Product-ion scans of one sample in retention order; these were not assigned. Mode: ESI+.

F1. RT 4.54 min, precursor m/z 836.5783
| m/z | rel. int. |
|---|---|
| 184.075 | 16 |
| 277.209 | 14 |
| 335.233 | 16 |
| 337.273 | 381 |
| 385.270 | 281 |
| 567.272 | 16 |
| 618.355 | 41 |
| 651.531 | 34 |
| 651.552 | 17 |
| 763.394 | 12 |
| 777.469 | 9 |
| 801.517 | 87 |
| 819.489 | 53 |
| 819.522 | 136 |
| 836.581 | 999 |

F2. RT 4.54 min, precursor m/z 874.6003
| m/z | rel. int. |
|---|---|
| 59.064 | 164 |
| 133.091 | 171 |
| 177.102 | 328 |
| 184.075 | 290 |
| 597.490 | 482 |
| 814.513 | 281 |
| 838.534 | 999 |
| 857.080 | 289 |

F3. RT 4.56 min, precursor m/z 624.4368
| m/z | rel. int. |
|---|---|
| 57.071 | 10 |
| 121.064 | 21 |
| 133.083 | 15 |
| 147.086 | 5 |
| 165.087 | 8 |
| 177.112 | 6 |
| 223.063 | 6 |
| 224.054 | 25 |
| 225.184 | 6 |
| 274.209 | 7 |
| 511.183 | 48 |
| 512.189 | 10 |
| 610.354 | 42 |
| 622.452 | 11 |
| 624.438 | 999 |

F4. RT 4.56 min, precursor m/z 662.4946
| m/z | rel. int. |
|---|---|
| 121.064 | 22 |
| 131.070 | 15 |
| 133.085 | 11 |
| 159.080 | 8 |
| 177.093 | 20 |
| 184.076 | 9 |
| 209.118 | 14 |
| 221.122 | 22 |
| 227.130 | 35 |
| 239.133 | 15 |
| 245.191 | 21 |
| 321.240 | 23 |
| 421.225 | 159 |
| 533.323 | 15 |
| 533.353 | 116 |
| 645.417 | 17 |
| 645.476 | 219 |
| 662.502 | 999 |

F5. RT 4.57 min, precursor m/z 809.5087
| m/z | rel. int. |
|---|---|
| 131.073 | 211 |
| 175.096 | 244 |
| 177.117 | 491 |
| 184.075 | 563 |
| 191.102 | 510 |
| 209.115 | 534 |
| 233.202 | 423 |
| 277.214 | 999 |
| 303.231 | 482 |

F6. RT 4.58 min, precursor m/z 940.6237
| m/z | rel. int. |
|---|---|
| 277.218 | 107 |
| 940.632 | 999 |

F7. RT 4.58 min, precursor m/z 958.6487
| m/z | rel. int. |
|---|---|
| 335.177 | 35 |
| 338.222 | 35 |
| 338.347 | 156 |
| 509.186 | 206 |
| 621.304 | 560 |
| 621.326 | 315 |
| 647.450 | 72 |
| 958.651 | 999 |

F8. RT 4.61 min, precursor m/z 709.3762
| m/z | rel. int. |
|---|---|
| 88.076 | 46 |
| 88.113 | 999 |
| 89.116 | 180 |
| 509.178 | 36 |
| 622.305 | 45 |
| 692.467 | 106 |

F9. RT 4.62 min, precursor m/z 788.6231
| m/z | rel. int. |
|---|---|
| 168.150 | 24 |
| 177.112 | 56 |
| 184.071 | 38 |
| 313.240 | 22 |
| 337.276 | 200 |
| 404.253 | 28 |
| 491.280 | 28 |
| 599.501 | 23 |
| 603.415 | 69 |
| 621.316 | 23 |
| 638.342 | 24 |
| 647.498 | 43 |
| 659.474 | 80 |
| 770.590 | 65 |
| 771.503 | 83 |
| 771.538 | 43 |
| 771.623 | 9 |
| 788.617 | 999 |

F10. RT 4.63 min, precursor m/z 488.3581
| m/z | rel. int. |
|---|---|
| 89.060 | 16 |
| 121.062 | 67 |
| 133.085 | 71 |
| 165.093 | 67 |
| 177.124 | 47 |
| 233.195 | 67 |
| 277.215 | 131 |
| 359.209 | 149 |
| 359.221 | 66 |
| 471.327 | 678 |
| 488.357 | 999 |

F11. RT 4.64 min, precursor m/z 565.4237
| m/z | rel. int. |
|---|---|
| 205.040 | 48 |
| 215.142 | 40 |
| 223.052 | 242 |
| 241.062 | 31 |
| 243.172 | 22 |
| 271.203 | 66 |
| 279.114 | 128 |
| 297.125 | 35 |
| 335.177 | 67 |
| 397.059 | 57 |
| 453.122 | 269 |
| 509.185 | 999 |
| 565.416 | 44 |

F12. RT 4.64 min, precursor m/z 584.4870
| m/z | rel. int. |
|---|---|
| 133.091 | 28 |
| 147.077 | 10 |
| 165.086 | 10 |
| 177.114 | 48 |
| 315.179 | 57 |
| 315.194 | 64 |
| 441.312 | 298 |
| 567.456 | 114 |
| 567.477 | 57 |
| 584.489 | 999 |

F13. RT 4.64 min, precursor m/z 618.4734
| m/z | rel. int. |
|---|---|
| 121.064 | 53 |
| 133.059 | 14 |
| 245.187 | 94 |
| 377.199 | 256 |
| 489.313 | 212 |
| 489.335 | 40 |
| 601.437 | 470 |
| 618.470 | 999 |

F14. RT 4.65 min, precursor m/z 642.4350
| m/z | rel. int. |
|---|---|
| 119.086 | 25 |
| 225.057 | 31 |
| 280.106 | 23 |
| 282.123 | 31 |
| 337.180 | 68 |
| 338.186 | 59 |
| 385.293 | 72 |
| 456.124 | 25 |
| 471.329 | 80 |
| 511.179 | 31 |
| 511.194 | 78 |
| 512.198 | 169 |
| 513.199 | 42 |
| 513.224 | 42 |
| 569.261 | 293 |
| 625.321 | 999 |
| 625.395 | 127 |
| 625.502 | 58 |

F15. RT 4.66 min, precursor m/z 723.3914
| m/z | rel. int. |
|---|---|
| 100.115 | 46 |
| 102.128 | 999 |
| 103.131 | 164 |
| 621.306 | 213 |
| 622.309 | 596 |
| 721.134 | 49 |

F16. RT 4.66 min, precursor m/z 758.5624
| m/z | rel. int. |
|---|---|
| 138.091 | 45 |
| 184.073 | 200 |
| 227.199 | 18 |
| 740.557 | 74 |
| 740.569 | 11 |
| 758.569 | 999 |

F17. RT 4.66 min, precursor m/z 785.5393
| m/z | rel. int. |
|---|---|
| 184.073 | 102 |
| 277.221 | 24 |
| 430.252 | 46 |
| 430.305 | 46 |
| 626.508 | 55 |
| 643.273 | 37 |
| 643.295 | 149 |
| 725.280 | 237 |
| 725.315 | 20 |
| 767.516 | 102 |
| 767.553 | 61 |
| 785.533 | 999 |

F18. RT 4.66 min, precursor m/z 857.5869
| m/z | rel. int. |
|---|---|
| 184.068 | 174 |
| 237.167 | 132 |
| 621.307 | 320 |
| 643.287 | 434 |
| 672.501 | 999 |
| 672.521 | 222 |

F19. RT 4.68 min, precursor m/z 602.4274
| m/z | rel. int. |
|---|---|
| 121.068 | 30 |
| 133.087 | 10 |
| 163.091 | 11 |
| 165.091 | 24 |
| 205.161 | 16 |
| 221.149 | 17 |
| 233.184 | 26 |
| 259.204 | 14 |
| 277.214 | 9 |
| 289.248 | 14 |
| 330.721 | 15 |
| 333.279 | 21 |
| 361.159 | 27 |
| 396.752 | 23 |
| 453.762 | 30 |
| 481.782 | 12 |
| 509.814 | 19 |
| 602.426 | 999 |

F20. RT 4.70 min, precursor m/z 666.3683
| m/z | rel. int. |
|---|---|
| 279.115 | 32 |
| 433.161 | 44 |
| 509.183 | 112 |
| 565.243 | 64 |
| 621.310 | 896 |
| 666.369 | 999 |

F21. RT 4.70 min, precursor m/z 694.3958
| m/z | rel. int. |
|---|---|
| 74.098 | 112 |
| 271.207 | 43 |
| 335.184 | 20 |
| 453.123 | 47 |
| 509.189 | 161 |
| 565.254 | 65 |
| 579.536 | 114 |
| 621.310 | 999 |
| 694.398 | 755 |

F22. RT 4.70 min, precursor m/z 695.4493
| m/z | rel. int. |
|---|---|
| 74.098 | 27 |
| 75.101 | 14 |
| 215.139 | 19 |
| 224.053 | 12 |
| 454.117 | 12 |
| 509.188 | 44 |
| 510.186 | 78 |
| 565.235 | 14 |
| 565.244 | 16 |
| 566.250 | 54 |
| 580.526 | 36 |
| 580.557 | 12 |
| 621.307 | 125 |
| 622.313 | 489 |
| 693.183 | 12 |
| 695.445 | 999 |

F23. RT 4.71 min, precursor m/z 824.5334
| m/z | rel. int. |
|---|---|
| 184.074 | 442 |
| 432.259 | 48 |
| 621.305 | 114 |
| 665.498 | 379 |
| 665.525 | 222 |
| 668.436 | 119 |
| 683.516 | 255 |
| 704.293 | 777 |
| 704.317 | 385 |
| 708.469 | 61 |
| 722.312 | 62 |
| 764.308 | 95 |
| 764.367 | 63 |
| 788.492 | 97 |
| 788.520 | 290 |
| 805.570 | 98 |
| 806.538 | 999 |
| 806.580 | 827 |

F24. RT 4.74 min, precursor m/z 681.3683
| m/z | rel. int. |
|---|---|
| 223.053 | 44 |
| 271.207 | 34 |
| 279.115 | 49 |
| 335.177 | 64 |
| 453.122 | 81 |
| 509.186 | 319 |
| 565.248 | 232 |
| 621.310 | 999 |
| 681.372 | 43 |

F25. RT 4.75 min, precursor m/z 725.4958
| m/z | rel. int. |
|---|---|
| 102.129 | 19 |
| 103.133 | 8 |
| 509.177 | 8 |
| 622.334 | 7 |
| 623.318 | 11 |
| 624.310 | 29 |
| 643.291 | 281 |
| 684.235 | 16 |
| 723.183 | 7 |
| 725.496 | 999 |

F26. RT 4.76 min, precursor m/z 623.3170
| m/z | rel. int. |
|---|---|
| 223.053 | 32 |
| 224.056 | 25 |
| 272.211 | 21 |
| 273.214 | 16 |
| 279.113 | 25 |
| 280.118 | 25 |
| 336.179 | 21 |
| 337.182 | 19 |
| 434.159 | 21 |
| 453.123 | 18 |
| 454.131 | 29 |
| 455.131 | 77 |
| 509.184 | 24 |
| 510.187 | 114 |
| 511.190 | 230 |
| 566.245 | 49 |
| 567.253 | 159 |
| 623.317 | 999 |

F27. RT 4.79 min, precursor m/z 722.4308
| m/z | rel. int. |
|---|---|
| 100.113 | 14 |
| 101.112 | 10 |
| 102.129 | 170 |
| 509.183 | 13 |
| 565.247 | 8 |
| 621.310 | 154 |
| 622.314 | 5 |
| 623.309 | 13 |
| 722.427 | 999 |

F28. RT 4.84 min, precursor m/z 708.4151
| m/z | rel. int. |
|---|---|
| 88.077 | 9 |
| 88.113 | 166 |
| 277.214 | 8 |
| 621.309 | 12 |
| 691.461 | 41 |
| 706.161 | 6 |
| 708.414 | 999 |

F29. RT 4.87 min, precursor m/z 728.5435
| m/z | rel. int. |
|---|---|
| 100.112 | 51 |
| 184.075 | 20 |
| 197.187 | 48 |
| 417.255 | 18 |
| 728.546 | 999 |

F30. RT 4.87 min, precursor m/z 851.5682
| m/z | rel. int. |
|---|---|
| 233.184 | 57 |
| 241.149 | 87 |
| 277.215 | 94 |
| 574.488 | 180 |
| 851.578 | 999 |

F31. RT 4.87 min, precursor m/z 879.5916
| m/z | rel. int. |
|---|---|
| 599.508 | 22 |
| 879.586 | 999 |

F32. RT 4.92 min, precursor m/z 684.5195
| m/z | rel. int. |
|---|---|
| 59.065 | 25 |
| 100.113 | 80 |
| 467.364 | 29 |
| 624.331 | 187 |
| 643.294 | 999 |

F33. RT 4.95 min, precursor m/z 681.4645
| m/z | rel. int. |
|---|---|
| 509.182 | 59 |
| 535.243 | 30 |
| 565.245 | 238 |
| 621.304 | 999 |
| 622.341 | 22 |
| 646.250 | 33 |
| 681.465 | 501 |

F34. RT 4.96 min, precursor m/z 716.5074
| m/z | rel. int. |
|---|---|
| 88.116 | 12 |
| 187.075 | 11 |
| 317.219 | 29 |
| 361.236 | 23 |
| 467.361 | 27 |
| 681.528 | 43 |
| 716.504 | 999 |

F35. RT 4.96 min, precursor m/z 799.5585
| m/z | rel. int. |
|---|---|
| 111.097 | 6 |
| 184.069 | 65 |
| 219.172 | 53 |
| 391.281 | 59 |
| 781.552 | 67 |
| 799.553 | 999 |

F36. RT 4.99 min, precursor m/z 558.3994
| m/z | rel. int. |
|---|---|
| 57.073 | 91 |
| 149.096 | 24 |
| 165.090 | 93 |
| 233.181 | 44 |
| 277.210 | 145 |
| 291.183 | 33 |
| 317.149 | 34 |
| 558.395 | 999 |

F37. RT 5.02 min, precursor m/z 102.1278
| m/z | rel. int. |
|---|---|
| 58.067 | 14 |
| 60.047 | 161 |
| 60.084 | 183 |
| 74.096 | 24 |
| 102.129 | 999 |

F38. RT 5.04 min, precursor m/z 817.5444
| m/z | rel. int. |
|---|---|
| 147.080 | 15 |
| 163.110 | 85 |
| 179.105 | 69 |
| 219.175 | 316 |
| 308.126 | 21 |
| 364.183 | 21 |
| 470.232 | 60 |
| 526.292 | 70 |
| 538.282 | 31 |
| 576.264 | 57 |
| 576.284 | 44 |
| 582.371 | 9 |
| 632.334 | 163 |
| 688.396 | 350 |
| 744.463 | 117 |
| 800.523 | 148 |
| 814.946 | 21 |
| 817.545 | 999 |

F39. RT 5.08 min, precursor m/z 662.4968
| m/z | rel. int. |
|---|---|
| 661.501 | 71 |
| 662.265 | 53 |
| 662.382 | 212 |
| 662.406 | 205 |
| 662.455 | 619 |
| 662.486 | 999 |
| 662.513 | 301 |
| 662.538 | 35 |

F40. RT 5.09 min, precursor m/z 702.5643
| m/z | rel. int. |
|---|---|
| 88.112 | 77 |
| 184.074 | 101 |
| 293.216 | 13 |
| 667.382 | 20 |
| 702.563 | 999 |

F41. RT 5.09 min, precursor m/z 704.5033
| m/z | rel. int. |
|---|---|
| 644.274 | 152 |
| 704.513 | 999 |

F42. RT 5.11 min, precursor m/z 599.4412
| m/z | rel. int. |
|---|---|
| 313.282 | 999 |

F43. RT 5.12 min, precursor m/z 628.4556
| m/z | rel. int. |
|---|---|
| 88.077 | 32 |
| 133.071 | 39 |
| 161.057 | 43 |
| 249.108 | 90 |
| 289.215 | 58 |
| 317.205 | 111 |
| 361.242 | 248 |
| 611.432 | 140 |
| 628.455 | 999 |

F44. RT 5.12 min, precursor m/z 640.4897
| m/z | rel. int. |
|---|---|
| 100.120 | 133 |
| 184.075 | 36 |
| 511.197 | 419 |
| 567.254 | 327 |
| 623.312 | 999 |
| 640.497 | 364 |

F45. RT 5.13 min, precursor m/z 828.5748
| m/z | rel. int. |
|---|---|
| 184.072 | 88 |
| 810.582 | 46 |
| 828.569 | 999 |

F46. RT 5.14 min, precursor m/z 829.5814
| m/z | rel. int. |
|---|---|
| 133.084 | 674 |
| 184.066 | 238 |
| 219.168 | 865 |
| 643.552 | 296 |
| 778.533 | 652 |
| 811.589 | 999 |

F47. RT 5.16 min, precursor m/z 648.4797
| m/z | rel. int. |
|---|---|
| 121.061 | 55 |
| 177.090 | 134 |
| 245.191 | 158 |
| 648.475 | 999 |

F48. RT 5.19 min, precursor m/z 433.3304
| m/z | rel. int. |
|---|---|
| 71.088 | 138 |
| 85.103 | 75 |
| 127.152 | 739 |
| 141.172 | 486 |
| 149.023 | 999 |
| 275.161 | 814 |
| 289.175 | 974 |
| 416.220 | 668 |

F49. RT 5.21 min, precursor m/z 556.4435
| m/z | rel. int. |
|---|---|
| 89.057 | 72 |
| 133.086 | 33 |
| 371.229 | 147 |
| 427.306 | 79 |
| 556.444 | 999 |

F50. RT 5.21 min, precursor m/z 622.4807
| m/z | rel. int. |
|---|---|
| 100.112 | 350 |
| 133.088 | 215 |
| 239.080 | 216 |
| 266.167 | 152 |
| 272.206 | 154 |
| 281.130 | 235 |
| 335.172 | 256 |
| 336.181 | 257 |
| 378.096 | 272 |
| 416.181 | 381 |
| 453.120 | 199 |
| 454.113 | 596 |
| 509.177 | 579 |
| 510.187 | 632 |
| 566.242 | 333 |
| 566.260 | 999 |
| 605.399 | 230 |
| 605.431 | 574 |

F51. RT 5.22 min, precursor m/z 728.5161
| m/z | rel. int. |
|---|---|
| 184.073 | 123 |
| 277.224 | 27 |
| 461.286 | 71 |
| 711.472 | 44 |
| 728.516 | 999 |

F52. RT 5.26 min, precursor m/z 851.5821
| m/z | rel. int. |
|---|---|
| 177.112 | 126 |
| 807.491 | 179 |
| 807.521 | 89 |
| 833.586 | 999 |
| 851.593 | 964 |

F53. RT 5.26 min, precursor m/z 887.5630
| m/z | rel. int. |
|---|---|
| 59.062 | 26 |
| 88.077 | 94 |
| 88.111 | 16 |
| 627.522 | 419 |
| 800.386 | 47 |
| 887.552 | 999 |

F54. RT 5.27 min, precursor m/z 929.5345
| m/z | rel. int. |
|---|---|
| 651.509 | 159 |
| 651.531 | 566 |
| 651.562 | 127 |
| 652.539 | 999 |
| 912.545 | 301 |
| 912.605 | 38 |
| 929.526 | 519 |

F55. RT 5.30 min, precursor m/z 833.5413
| m/z | rel. int. |
|---|---|
| 161.097 | 56 |
| 163.113 | 56 |
| 179.107 | 413 |
| 219.161 | 65 |
| 219.175 | 377 |
| 235.176 | 338 |
| 586.320 | 320 |
| 648.336 | 337 |
| 648.484 | 337 |
| 704.392 | 234 |
| 770.532 | 367 |
| 833.542 | 999 |

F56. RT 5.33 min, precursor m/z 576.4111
| m/z | rel. int. |
|---|---|
| 89.057 | 7 |
| 133.093 | 11 |
| 165.096 | 7 |
| 177.108 | 23 |
| 233.186 | 10 |
| 235.131 | 23 |
| 277.215 | 39 |
| 303.236 | 6 |
| 321.242 | 23 |
| 447.251 | 12 |
| 447.274 | 18 |
| 559.382 | 217 |
| 576.411 | 999 |

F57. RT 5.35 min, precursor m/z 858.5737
| m/z | rel. int. |
|---|---|
| 59.062 | 27 |
| 59.065 | 18 |
| 184.072 | 6 |
| 624.511 | 115 |
| 771.416 | 51 |
| 798.498 | 26 |
| 858.566 | 999 |

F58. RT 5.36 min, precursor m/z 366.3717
| m/z | rel. int. |
|---|---|
| 83.089 | 198 |
| 88.113 | 489 |
| 97.108 | 86 |
| 279.093 | 999 |
| 279.106 | 217 |
| 349.334 | 649 |

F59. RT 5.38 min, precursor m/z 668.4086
| m/z | rel. int. |
|---|---|
| 159.077 | 37 |
| 215.148 | 86 |
| 231.085 | 45 |
| 251.107 | 47 |
| 539.259 | 547 |
| 595.322 | 827 |
| 622.341 | 147 |
| 651.372 | 999 |
| 651.399 | 150 |

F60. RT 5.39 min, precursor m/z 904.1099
| m/z | rel. int. |
|---|---|
| 341.304 | 85 |
| 342.315 | 43 |
| 625.514 | 39 |
| 625.536 | 29 |
| 626.523 | 999 |
| 627.526 | 97 |
| 886.542 | 161 |
| 904.112 | 719 |

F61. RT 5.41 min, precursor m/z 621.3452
| m/z | rel. int. |
|---|---|
| 128.064 | 19 |
| 133.084 | 26 |
| 223.052 | 8 |
| 239.088 | 17 |
| 277.215 | 46 |
| 278.205 | 19 |
| 415.176 | 68 |
| 604.409 | 107 |
| 621.343 | 999 |

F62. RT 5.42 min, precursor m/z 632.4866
| m/z | rel. int. |
|---|---|
| 559.397 | 158 |
| 632.489 | 999 |

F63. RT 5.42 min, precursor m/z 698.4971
| m/z | rel. int. |
|---|---|
| 57.070 | 9 |
| 119.089 | 52 |
| 653.433 | 107 |
| 698.496 | 999 |

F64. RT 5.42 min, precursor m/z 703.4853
| m/z | rel. int. |
|---|---|
| 643.297 | 134 |
| 703.489 | 999 |

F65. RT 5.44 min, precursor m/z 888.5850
| m/z | rel. int. |
|---|---|
| 59.064 | 80 |
| 133.086 | 24 |
| 235.135 | 32 |
| 277.210 | 70 |
| 341.017 | 58 |
| 828.550 | 60 |
| 830.560 | 166 |
| 830.584 | 90 |
| 888.585 | 999 |

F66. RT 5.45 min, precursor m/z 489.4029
| m/z | rel. int. |
|---|---|
| 165.091 | 30 |
| 472.332 | 999 |
| 489.402 | 461 |

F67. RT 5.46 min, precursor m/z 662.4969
| m/z | rel. int. |
|---|---|
| 263.232 | 58 |
| 365.227 | 617 |
| 645.453 | 242 |
| 645.474 | 593 |
| 645.488 | 89 |
| 662.498 | 999 |

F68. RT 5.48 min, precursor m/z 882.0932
| m/z | rel. int. |
|---|---|
| 233.190 | 104 |
| 696.423 | 538 |
| 864.583 | 999 |
| 878.807 | 201 |
| 882.087 | 202 |

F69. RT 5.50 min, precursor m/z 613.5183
| m/z | rel. int. |
|---|---|
| 67.064 | 11 |
| 327.285 | 157 |
| 372.110 | 17 |
| 484.234 | 10 |
| 613.522 | 999 |

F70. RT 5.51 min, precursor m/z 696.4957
| m/z | rel. int. |
|---|---|
| 57.074 | 14 |
| 100.112 | 7 |
| 121.062 | 8 |
| 133.082 | 9 |
| 177.118 | 50 |
| 233.193 | 23 |
| 259.199 | 12 |
| 581.538 | 54 |
| 696.499 | 999 |

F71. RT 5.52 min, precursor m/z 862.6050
| m/z | rel. int. |
|---|---|
| 184.072 | 113 |
| 184.087 | 41 |
| 677.558 | 119 |
| 777.493 | 34 |
| 804.548 | 999 |
| 804.586 | 35 |
| 862.604 | 188 |

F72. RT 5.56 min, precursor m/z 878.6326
| m/z | rel. int. |
|---|---|
| 125.002 | 25 |
| 184.072 | 695 |
| 277.217 | 25 |
| 601.512 | 53 |
| 693.431 | 46 |
| 875.774 | 28 |
| 878.634 | 999 |

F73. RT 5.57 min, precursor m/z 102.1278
| m/z | rel. int. |
|---|---|
| 57.073 | 6 |
| 60.047 | 237 |
| 60.084 | 231 |
| 102.130 | 999 |

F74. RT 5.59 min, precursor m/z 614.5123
| m/z | rel. int. |
|---|---|
| 88.113 | 149 |
| 297.008 | 9 |
| 614.511 | 999 |

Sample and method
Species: Rattus norvegicus
This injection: method: positive mode; treatment: 10 minutes exercise; material: isolated skeletal muscle mitochondria (gastrocnemius); strain: low capacity runner (LCR)
Project: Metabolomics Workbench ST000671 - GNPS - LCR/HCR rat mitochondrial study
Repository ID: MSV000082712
